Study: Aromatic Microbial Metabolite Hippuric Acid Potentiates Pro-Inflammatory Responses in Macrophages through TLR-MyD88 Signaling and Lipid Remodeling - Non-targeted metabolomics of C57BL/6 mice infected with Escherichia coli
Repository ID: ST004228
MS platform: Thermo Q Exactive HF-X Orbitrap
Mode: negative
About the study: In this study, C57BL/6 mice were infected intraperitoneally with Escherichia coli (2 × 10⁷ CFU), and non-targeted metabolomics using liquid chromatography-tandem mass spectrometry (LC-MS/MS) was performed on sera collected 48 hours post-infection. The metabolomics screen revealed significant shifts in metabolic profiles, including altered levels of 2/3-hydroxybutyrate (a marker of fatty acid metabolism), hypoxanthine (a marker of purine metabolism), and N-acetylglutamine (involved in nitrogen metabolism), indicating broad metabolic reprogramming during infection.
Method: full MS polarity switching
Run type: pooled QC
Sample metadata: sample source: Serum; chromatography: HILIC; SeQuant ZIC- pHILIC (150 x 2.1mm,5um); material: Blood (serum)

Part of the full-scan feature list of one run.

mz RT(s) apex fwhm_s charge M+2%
112.986 6 2.7e6 6 - -
75.009 8 1.8e6 7 - -
76.970 8 5.8e5 17 - -
112.986 11 2.9e6 6 - -
115.076 12 1.9e6 7 - -
112.986 16 2.8e6 20 - -
75.009 16 1.9e6 23 - -
73.029 16 8.9e5 8 - -
154.087 16 5.2e5 33 - -
121.029 17 2.1e6 23 - -
171.139 17 1.6e6 23 - -
213.015 23 3.4e5 5 - -
76.970 25 5.7e5 6 - -
157.123 26 2.5e6 23 - -
73.029 26 9.1e5 11 - -
95.980 26 5.3e5 21 - -
115.076 27 2.0e6 16 - -
213.015 28 3.9e5 19 - -
163.113 31 9.1e5 10 - -
76.970 31 5.7e5 5 - -
115.076 35 2.0e6 5 - -
115.076 39 1.9e6 5 - -
86.000 39 5.0e5 18 - -
121.029 41 2.0e6 14 - -
112.986 42 2.8e6 15 - -
76.970 44 6.6e5 24 - -
138.020 45 2.9e6 29 - -
172.958 47 6.8e5 52 - -
112.986 48 2.7e6 10 - -
115.076 48 2.1e6 11 - -
163.113 48 8.9e5 26 - -
194.906 50 4.9e5 24 - -
86.000 50 4.6e5 19 - -
116.929 55 6.3e5 8 - -
154.087 55 5.3e5 32 - -
121.029 56 2.0e6 10 - -
73.029 56 9.8e5 26 - -
115.076 58 2.1e6 13 - -
219.176 59 3.5e6 21 - -
138.020 59 3.0e6 14 - -
112.986 59 2.8e6 6 - -
157.123 59 2.5e6 33 - -
91.022 59 2.4e6 19 - -
89.024 60 9.1e5 14 1 -
76.970 60 6.3e5 11 - -
115.076 61 2.0e6 6 - -
86.000 64 4.0e5 10 - -
76.970 65 6.1e5 11 - -
172.958 66 5.9e5 9 - -
95.980 67 5.1e5 11 - -
309.016 70 9.7e5 8 2 -
308.018 70 5.4e5 7 2 -
325.997 70 3.9e5 7 - -
326.995 70 2.7e5 7 - -
310.015 71 5.1e5 7 - -
302.225 73 1.3e6 7 - -
274.223 73 8.1e5 5 - -
262.696 73 4.4e5 3 - -
499.380 73 3.8e5 5 - -
573.454 73 2.0e5 5 - -
266.225 74 4.1e6 7 2 -
279.735 74 3.3e6 6 - -
250.194 74 2.8e6 8 2 -
288.238 74 2.7e6 8 2 -
265.217 74 2.7e6 11 2 -
264.210 74 2.5e6 7 - -
287.230 74 2.3e6 10 2 -
473.283 74 2.3e6 7 - -
252.210 74 2.1e6 7 - -
339.200 74 1.8e6 8 - -
289.246 74 1.8e6 9 - -
559.474 74 1.7e6 9 - -
260.207 74 1.6e6 9 - -
237.186 74 1.5e6 12 - -
296.236 74 1.5e6 7 - -
263.202 74 1.5e6 9 2 -
289.218 74 1.2e6 6 2 -
533.458 74 1.2e6 10 1 -
277.719 74 1.2e6 6 - -
267.735 74 1.1e6 6 - -
275.231 74 1.1e6 10 - -
274.194 74 1.1e6 5 - -
353.201 74 9.7e5 6 - -
577.485 74 9.0e5 6 - -
529.427 74 8.5e5 5 - -
498.931 74 8.1e5 6 - -
261.186 74 7.7e5 3 - -
286.223 74 7.6e5 8 - -
240.210 74 7.4e5 4 - -
555.443 74 7.3e5 5 - -
245.184 74 7.2e5 3 - -
222.664 74 6.6e5 3 - -
290.225 74 6.5e5 6 - -
248.179 74 6.0e5 3 - -
507.442 74 4.4e5 5 - -
225.688 74 4.1e5 3 - -
255.224 75 3.3e6 11 - -
513.275 75 2.5e6 9 - -
238.194 75 2.4e6 7 - -
224.178 75 2.3e6 8 2 -
309.174 75 2.0e6 10 - -
297.153 75 1.9e6 8 - -
236.178 75 1.8e6 7 2 -
557.458 75 1.8e6 9 1 -
293.180 75 1.5e6 4 - -
261.215 75 1.4e6 4 - -
210.163 75 1.3e6 9 - -
251.704 75 1.2e6 4 - -
473.364 75 1.1e6 10 - -
501.396 75 1.1e6 11 - -
218.178 75 1.1e6 11 - -
397.227 75 1.0e6 6 - -
254.225 75 1.0e6 6 - -
246.192 75 9.5e5 4 - -
212.178 75 8.9e5 10 - -
276.239 75 8.3e5 6 - -
503.411 75 8.2e5 7 - -
262.194 75 6.7e5 7 - -
421.333 75 6.7e5 4 - -
575.469 75 6.3e5 6 - -
217.171 75 4.5e5 3 - -
885.552 76 3.7e6 7 1 -
344.154 76 2.0e6 8 - -
209.155 76 1.7e6 11 - -
297.280 76 1.7e6 7 - -
449.364 76 1.6e6 9 - -
447.348 76 1.4e6 10 - -
279.195 76 1.4e6 12 - -
223.672 76 1.3e6 4 - -
81.810 76 1.3e6 7 - -
445.333 76 1.1e6 9 - -
231.168 76 1.1e6 9 - -
268.205 76 1.1e6 10 - -
232.176 76 1.1e6 10 - -
857.521 76 1.0e6 7 - -
365.343 76 9.9e5 3 - -
209.657 76 8.1e5 4 - -
295.264 77 3.3e6 10 1 -
70.817 77 2.5e6 6 - -
345.244 77 2.3e6 8 - -
70.817 77 2.1e6 9 - -
233.184 77 2.0e6 9 - -
299.259 77 1.9e6 11 - -
355.264 77 1.7e6 9 - -
70.060 77 1.6e6 7 - -
81.809 77 1.5e6 7 - -
535.474 77 1.5e6 9 - -
301.015 77 1.4e6 9 - -
293.213 77 1.3e6 12 - -
335.060 77 1.1e6 9 - -
561.490 77 1.0e6 11 - -
337.312 77 1.0e6 10 - -
75.809 77 9.8e5 8 - -
357.280 77 9.4e5 12 - -
537.489 77 9.3e5 7 - -
258.192 77 8.2e5 11 - -
349.275 77 8.1e5 4 - -
71.068 77 7.6e5 10 - -
207.139 77 7.3e5 8 - -
219.168 77 6.3e5 4 - -
71.068 77 5.8e5 8 - -
883.535 77 5.5e5 6 - -
275.202 79 4.1e6 7 1 -
321.244 79 2.5e6 8 - -
222.163 79 2.2e6 9 - -
239.202 79 2.2e6 11 - -
311.296 79 2.1e6 9 - -
282.243 79 1.9e6 7 - -
70.564 79 1.8e6 8 - -
293.176 79 1.7e6 6 - -
70.564 79 1.4e6 9 - -
259.199 79 1.3e6 8 - -
196.147 79 1.2e6 8 - -
391.286 79 1.1e6 7 - -
315.233 79 9.7e5 10 - -
66.943 79 9.6e5 7 - -
69.305 79 9.4e5 8 - -
75.810 79 9.0e5 8 - -
325.218 79 8.9e5 11 - -
347.259 79 8.5e5 8 - -
69.306 79 8.3e5 7 - -
341.270 79 8.0e5 8 - -
66.708 79 7.8e5 7 - -
363.181 79 5.4e5 13 - -
249.186 80 3.7e6 8 1 -
269.213 80 3.6e6 10 - -
195.139 80 2.3e6 8 - -
267.197 80 1.7e6 8 - -
254.050 80 1.2e6 6 - -
182.131 80 9.6e5 8 - -
279.880 80 9.5e5 9 - -
282.627 80 8.7e5 8 - -
393.045 80 8.6e5 6 - -
280.597 80 8.3e5 6 - -
70.061 80 8.0e5 9 - -
277.880 80 7.2e5 11 - -
393.192 80 7.1e5 9 - -
213.186 81 2.7e6 7 - -
215.165 81 2.0e6 8 - -
211.171 81 1.9e6 9 - -
